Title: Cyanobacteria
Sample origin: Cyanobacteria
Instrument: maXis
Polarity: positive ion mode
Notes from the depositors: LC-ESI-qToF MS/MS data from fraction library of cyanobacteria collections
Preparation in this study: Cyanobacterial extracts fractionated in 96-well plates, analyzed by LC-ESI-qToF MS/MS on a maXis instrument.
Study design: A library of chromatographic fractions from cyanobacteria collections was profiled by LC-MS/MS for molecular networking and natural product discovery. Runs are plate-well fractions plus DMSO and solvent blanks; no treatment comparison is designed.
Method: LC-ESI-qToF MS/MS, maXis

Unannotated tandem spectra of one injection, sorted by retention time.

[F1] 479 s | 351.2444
strong (>30%): 249.1466
medium (5-30%): 148.0852 179.1046 208.1402 220.1374 250.1464 285.1685 333.2384 349.1844
weak (<5%): 65.0646 105.0712 149.0974 205.0950 207.1425 237.1436 249.0604 279.2310 311.1502 317.0291 331.2932

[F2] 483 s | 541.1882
strong (>30%): 507.4980 539.1958 541.1955
medium (5-30%): 134.0964 157.1030 159.1198 237.1632 323.2310 442.4864 451.4895 459.2646 466.1003 467.5406 480.4842 489.4781 489.9845 497.3948 498.4930 498.5804 498.9876 499.4917 500.0122 504.7758 507.9890 509.9957 521.1762 537.4907 538.5035

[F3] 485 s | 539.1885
strong (>30%): 539.1964
medium (5-30%): 459.2704 498.4897 507.4997
weak (<5%): 157.1029 159.1146 163.1003 171.1178 223.1738 265.9598 301.1711 362.2399 433.8181 433.9673 453.9654 460.2732 489.4803 490.1031 498.9924 499.4888 500.9868 507.4436 508.0014 509.9956 510.1502 519.4809 528.4956 537.5689

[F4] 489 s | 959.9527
strong (>30%): 959.9611
medium (5-30%): 140.9635 226.9466 238.1587 370.9675 378.9049 431.9212 486.8828 552.8329 627.7427 831.0766 863.0095 877.2203 881.2031 916.4118 917.0625
weak (<5%): 158.9588 270.9772 271.9641 404.9132 459.2635 598.7542 746.7158 753.7797 821.7772 857.6397 864.7407 913.9556

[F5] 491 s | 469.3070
strong (>30%): 469.3117
medium (5-30%): 466.5334 467.5357
weak (<5%): 149.1010 158.9612 188.9176 220.9345 226.9528 236.1392 240.8873 265.9690 273.9530 321.2440 330.9026 333.2451 343.0848 347.8857 358.1335 394.4741 426.1506 440.9969 449.9885 451.1881 459.8393 461.8470 467.1608 467.3009 467.8062

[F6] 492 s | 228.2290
strong (>30%): 228.2313
medium (5-30%): 55.9952 128.8439 134.1010 138.9882 139.0774 140.9919 163.9397 186.9550 196.2046 203.1412 219.1134
weak (<5%): 145.9263 210.2189 211.2238

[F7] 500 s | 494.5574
strong (>30%): 494.5645
medium (5-30%): 90.9756 93.0716 148.9263 158.9614 224.0365 226.9479 246.1259 269.1689 270.3193 288.9177 301.2778 308.8895 323.1124 349.1826 362.9300 373.7132 374.2135 419.2614 450.9435 462.8659 465.7173 470.9625 475.2041 491.2995 491.3289 492.3374 492.5450

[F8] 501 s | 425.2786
strong (>30%): 288.9205 290.9337 423.2830
medium (5-30%): 148.9846 166.9781 174.9366 211.7796 219.0635 220.9386 221.0472 221.9357 243.9331 297.3463 312.2562 350.8842 354.6965 357.1630 364.8837 373.2173 385.1901 387.1851 397.1707 415.2577 423.2301 423.7720

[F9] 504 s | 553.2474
strong (>30%): 106.9538 129.8964 161.1288 350.8764 352.8948 416.8566 418.8759 419.1852 438.4469 452.4277 481.5015 484.0024 485.1720 486.8407 506.8513 509.8214 518.4937 526.9833 527.9933 529.0135 536.5093 537.0026 537.1825 538.0037 539.4402 545.5303 550.6239 551.3411

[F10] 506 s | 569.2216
strong (>30%): 569.2276
medium (5-30%): 90.9774 193.1116 226.9505 236.8736 243.1223 339.2329 350.8986 355.3597 380.9294 431.9375 463.2036 567.1714

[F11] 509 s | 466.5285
strong (>30%): 466.5338
medium (5-30%): 226.9465
weak (<5%): 121.8533 129.9870 149.0936 177.1302 191.9160 202.0363 243.2865 270.3049 287.2317 303.9773 311.1313 330.8190 333.2012 334.2736 352.8954 358.1746 382.1884 394.0510 396.8566 400.0542 401.0458 419.1424 436.1492 438.1921 463.2803 463.7687

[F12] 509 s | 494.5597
strong (>30%): 494.5647
medium (5-30%): 156.0715 177.1117 207.0938 264.1544 288.9170 327.9227 339.0860 356.9178 481.3217
weak (<5%): 220.9343 226.9564 276.9482 295.8857 492.2538

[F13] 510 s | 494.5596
strong (>30%): 494.5656
medium (5-30%): 213.9217 242.2850 266.1635 267.9781 270.3221 288.9204 362.9355 366.4506 391.2238 391.6766 400.2174 415.2121 429.2546 464.3260
weak (<5%): 427.1734

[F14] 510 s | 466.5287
strong (>30%): 466.5327
medium (5-30%): 149.1300 153.0657 206.0756 223.9705 243.2864 265.0608 278.2213 294.2279 294.8665 295.1923 297.1570 302.2105 320.1711 331.2571 344.7414 364.1610 391.2356 405.1289 407.2545 425.1442 443.1634 445.1593 463.7773 464.2703

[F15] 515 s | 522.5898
strong (>30%): 522.5955
medium (5-30%): 133.0816 166.0277 243.1407 271.3242 281.2166 283.1387 301.2357 306.0591 313.2408 350.1681 381.1971 389.1759 409.8408 425.2798 434.0780 442.1374 470.2709 474.2623 480.4709 489.2958 489.4851 498.4876 505.2882 507.5124 519.8238 520.3182 520.5952

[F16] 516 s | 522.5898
strong (>30%): 522.5942
medium (5-30%): 158.9612 171.1201 270.3158 289.9363 321.8578 350.9806 391.8187 395.4786 409.3297 439.1553 442.1713 451.4883 454.0245 454.8645 457.3293 467.8109 480.4800 481.4838 482.4798 498.4812 501.3823 507.4980 508.9947 512.4078 519.3501 520.3207 520.5714

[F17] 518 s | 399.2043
strong (>30%): 399.2094
medium (5-30%): 135.8439 143.0836 144.9822 159.1119 183.1773 189.9914 190.0271 198.9598 229.0773 241.0202 243.1256 248.2063 259.1497 276.0982 295.1985 299.1710 314.9800 316.1572 317.1806 354.2242 356.1857 356.2608 366.7065 368.1980 379.0212 380.3435 397.2125

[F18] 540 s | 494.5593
strong (>30%): 494.5660
medium (5-30%): 220.9347 226.9531 242.2865 242.8552 270.3122 288.8087 288.9197 288.9542 307.2856 356.9140 362.9278 381.4496 429.1541 429.4180 448.8279 451.2721 464.5317 470.2837 492.1433 492.5435
weak (<5%): 455.3102

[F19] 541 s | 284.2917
strong (>30%): 284.2947
weak (<5%): 100.0731 107.0834 109.0984 110.9729 114.0928 127.1463 129.0901 135.1180 142.1210 152.1316 153.1272 155.1035 177.1655 189.1746 195.1755 197.1364 220.2191 230.8724 238.1066 247.2399 250.2510 252.1781 265.2507 266.2512 267.2749 271.8686 282.2766

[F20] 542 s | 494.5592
strong (>30%): 494.5646
medium (5-30%): 288.9260 430.9370
weak (<5%): 155.0688 158.9636 196.1012 206.1785 206.9478 220.9284 226.9506 285.1681 289.9293 327.7894 396.8170 408.8826 427.3217 465.3190 476.3969 481.2563 489.8153 492.5483

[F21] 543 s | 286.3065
strong (>30%): 284.2939 286.3104
weak (<5%): 116.9932 127.1462 133.0655 140.1111 163.9955 175.0915 181.0685 205.0684 220.9380 223.8722 243.1220 266.0400 268.2940 279.2578

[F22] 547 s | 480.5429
strong (>30%): 480.5498
medium (5-30%): 205.9617 223.0902 226.9498 242.2823 288.9412 295.2020 301.2121 319.3354 342.1200 369.1952 382.4381 435.3773 461.2702
weak (<5%): 405.2441

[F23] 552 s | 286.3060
strong (>30%): 243.2375 284.2939
medium (5-30%): 65.9567 124.0888 135.8856 171.0552 171.0812 185.1107 203.0738 220.9364 236.0935 238.0452 238.8411 240.2301 244.2408 245.0469 252.1596 253.1559 254.1352 266.7681 268.2976 269.3125 269.7144 284.1949

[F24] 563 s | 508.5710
strong (>30%): 111.1161 158.9703 174.0278 226.9593 252.1226 254.2441 255.1937 264.7643 270.3188 272.8389 281.8760 282.3105 288.9187 306.8972 308.8942 336.8089 403.1710 420.2333 424.9868 442.8683 467.7998 468.1356 477.3077 493.5378 500.6809 505.3186 505.4342 506.5426

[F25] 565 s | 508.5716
strong (>30%): 142.0531 158.9596 167.0123 226.9509 240.2652 256.2568 256.2950 262.9061 263.1352 263.2321 284.2869 304.8856 371.1578 372.1932 372.9614 377.4094 421.9855 435.8696 440.1676 442.9776 449.7801 451.8546 474.3088 491.5465 505.3900 506.4866

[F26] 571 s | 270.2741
strong (>30%): 125.1358 134.0163 136.9765 143.0797 155.1097 155.1790 175.1166 190.0118 190.1133 197.0876 199.1294 221.8776 225.2397 228.1309 232.8862 244.8708 254.1811 254.2858 254.8669 268.2674 268.2962

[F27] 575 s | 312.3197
strong (>30%): 109.0617 113.0946 162.1974 175.9509 215.1677 221.1488 223.9750 237.0925 242.2805 244.7429 249.9222 251.1790 270.3304 273.0199 281.2685 282.0299 283.8039 293.2851 307.1656 310.1688 310.3109

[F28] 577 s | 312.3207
strong (>30%): 88.0560 156.8889 158.9771 179.1072 190.9535 235.1263 236.1954 250.8636 254.1902 265.8503 273.1809 278.1500 287.0008 295.1930 307.2004 309.1216 309.2021 310.1363 310.1826 310.3032

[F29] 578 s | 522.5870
strong (>30%): 185.8867 216.9226 232.0970 249.1646 252.8754 276.1591 279.0502 283.1773 320.8674 388.8515 418.3958 424.0154 442.4750 456.8256 485.7750 498.4752 503.3608 504.8755 511.3031 511.3976 519.3167 519.3529 520.5793
medium (5-30%): 242.2804 271.3259 329.2378 432.8668 496.1986

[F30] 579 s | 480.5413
strong (>30%): 170.0087 226.2470 226.9509 226.9779 243.2912 254.2823 255.2892 256.2917 269.2975 270.3173 285.2539 296.3259 330.7958 374.7466 434.4000 461.4861 478.4913

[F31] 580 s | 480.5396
strong (>30%): 241.2780 256.3014 270.3141 294.2914 359.2512 399.2017 404.3231 464.5093 478.4962

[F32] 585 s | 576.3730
strong (>30%): 133.0870 155.1020 177.1107 203.9797 215.0464 226.9448 242.9157 243.9247 249.1488 254.1490 302.1847 306.8900 317.1395 358.2559 390.9704 415.7663 424.8926 437.1707 442.8701 492.8839 507.1224 526.5427 566.9185 572.9232 573.8345 574.3673 574.4073 574.4648

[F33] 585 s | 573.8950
strong (>30%): 133.0824 166.0903 177.1048 210.1071 212.9056 226.9496 244.9234 249.1080 252.2207 294.1375 301.2065 333.1815 342.3425 368.8719 393.0980 437.1790 437.3538 506.4684 541.0060 565.3905 565.9003 566.4091 566.9374 569.9501 571.4095 571.8663 572.3358 573.9006

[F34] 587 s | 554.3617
strong (>30%): 158.9671 212.1107 216.9167 226.9569 277.7055 285.1732 333.1815 340.3516 341.3675 353.0546 452.4806 479.7413 489.0787 518.3375 528.4943 536.9913 538.9945 551.3522 551.4841 551.6160 552.3936 552.4614 552.5627

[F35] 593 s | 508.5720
strong (>30%): 508.5794
medium (5-30%): 157.0457 207.8944 226.9595 255.1997 256.2963 257.3116 270.3298 271.7910 371.1620 373.2219 374.2105 455.3330 506.5624
weak (<5%): 174.9765 184.8920 254.2824 296.2910 306.8986 317.6813 398.2232

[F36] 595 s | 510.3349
strong (>30%): 508.5793
medium (5-30%): 107.9940 143.0912 170.0266 173.1651 232.1301 238.9068 288.9253 328.7465 329.2409 341.3340 371.1657 373.2375 383.9075 467.8081 499.3501 500.3467 507.5342 507.8033 508.3313 508.3684
weak (<5%): 132.9905 263.8616 270.3202 294.9330 442.8712 449.2182 497.6662

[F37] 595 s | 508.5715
strong (>30%): 144.0784 171.0661 188.1069 226.9566 238.9341 256.2659 256.3041 284.9578 301.1729 306.8921 313.3622 340.0154 374.2108 376.8832 434.2170 439.1509 442.8810 460.1671 464.1869 466.2943 469.7998 490.5359 492.5386

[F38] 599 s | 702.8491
strong (>30%): 226.9515 430.9136
medium (5-30%): 103.8917 118.8501 158.9641 177.9825 227.9517 233.0741 240.9163 294.9537 306.8517 320.7323 334.8580 362.9282 397.0414 412.9126 431.9194 431.9563 471.1198 498.9006 523.5878 532.4587 566.8884 634.8680 646.4296 669.4512 698.9824 700.4973

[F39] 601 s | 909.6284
strong (>30%): 226.9527 362.9250 702.8702
medium (5-30%): 158.9616 273.1451 301.1679 334.9745 337.9384 347.1900 407.2488 409.1586 419.1978 430.9124 431.9190 434.8229 489.4615 498.9081 516.9564 566.8836 599.8336 634.8711 635.8785 770.8298 771.8506 832.8539 838.8172 875.5748 894.1555

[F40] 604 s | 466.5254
strong (>30%): 194.0097 209.0412 242.2822 252.8754 255.2415 257.9829 264.9037 333.9702 355.2491 362.9226 381.0053 383.1719 387.3472 394.4723 415.7177 437.1916 463.2618 463.7752 463.7859 463.8874

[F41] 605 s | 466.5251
strong (>30%): 214.2588 226.9554 242.2789 243.2789 302.0776 336.6888 383.1720
medium (5-30%): 198.9889 222.0879 228.0646 325.3211 399.1900 451.3471 464.3377 464.5243

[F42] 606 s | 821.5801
strong (>30%): 821.5912
medium (5-30%): 104.9920 191.0334 203.1026 220.0553 226.9512 252.8755 288.9156 306.9042 329.2415 337.8509 340.8311 401.9337 420.8499 430.9061 482.7733 494.5509 530.7661 576.6830 605.8976 634.8859 639.8344 686.6940 750.4112 751.7582 777.5093 818.6507 819.4879

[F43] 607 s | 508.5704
strong (>30%): 226.9449 271.3228 288.9205 306.8828 308.8901 362.9380 413.2629 428.2837 439.1524 474.3133 475.2845 505.3593 506.5636
medium (5-30%): 195.1284 254.3078 270.3127 271.0868 284.2970 316.7890 325.2422 427.0656 433.3972 446.7972 457.3704 479.5020 487.8037 488.8238 506.2986

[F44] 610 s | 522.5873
strong (>30%): 184.8912 270.3130 320.8652 362.1983 413.2646 474.3220 520.5767
medium (5-30%): 158.9643 252.8822 306.3112 321.8626 357.1493 388.8643 404.9106 425.4869 430.9059 453.1574 465.0960 469.5182 485.2963 485.7786 491.3338 498.4876 504.9462 513.8793 518.3367 519.2523 520.6816

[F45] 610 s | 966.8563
strong (>30%): 494.5646 495.5671
medium (5-30%): 495.2981 496.3015 496.5703

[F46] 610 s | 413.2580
strong (>30%): 189.0113 197.9708 226.9505 228.0851 301.1404 311.2977 319.1408 341.2420 353.2485 361.1501 371.1623 371.1949 372.1579 410.4690 411.2835 411.3420 411.4716

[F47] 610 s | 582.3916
strong (>30%): 108.0799 108.9473 159.9670 172.9818 206.0823 214.1498 226.9463 227.9439 239.9625 242.9371 282.3169 284.2930 306.8894 368.9058 369.2728 371.2448 376.8908 429.3046 430.9169 443.8734 446.7962 472.8961 496.2997 535.9120 557.0021 578.6475 579.3370 580.4095

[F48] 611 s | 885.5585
strong (>30%): 494.5649 495.2988 495.5696
medium (5-30%): 189.0195 226.9524 242.9302 243.9399 410.4677 411.3104 413.2715 414.2781 496.2966 496.3573 496.5667 608.9861 854.0915
weak (<5%): 158.9668 265.9083 320.8780 362.9197 411.4722 430.9224 444.9138 465.2064 494.4263 498.2993 513.3085 579.8544

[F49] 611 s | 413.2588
strong (>30%): 109.1043 127.1109 171.0087 189.0167 192.1898 301.1400 365.6754 371.1734 371.9043 372.1615 410.4705 411.3016 411.4752

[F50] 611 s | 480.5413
strong (>30%): 257.2701 267.1556 271.3416 397.8023 413.2651 462.4774 478.2465 478.5729
medium (5-30%): 120.0897 172.1086 184.8919 228.2653 233.1284 254.2817 256.2975 308.7783 320.8671 341.1352 411.2173 418.9812 424.1947 463.3293 465.4048 477.4070 478.4946 478.5345

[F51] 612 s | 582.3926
strong (>30%): 107.9690 117.0906 158.9650 191.1511 226.9505 272.1968 306.8881 308.9041 309.9858 310.9209 362.9180 372.8835 380.9112 392.9592 437.1573 444.8642 446.8783 475.2094 496.3304 506.5458 507.5517 517.2542 547.3505 549.8487 571.4131 579.9499 580.3793 580.5764
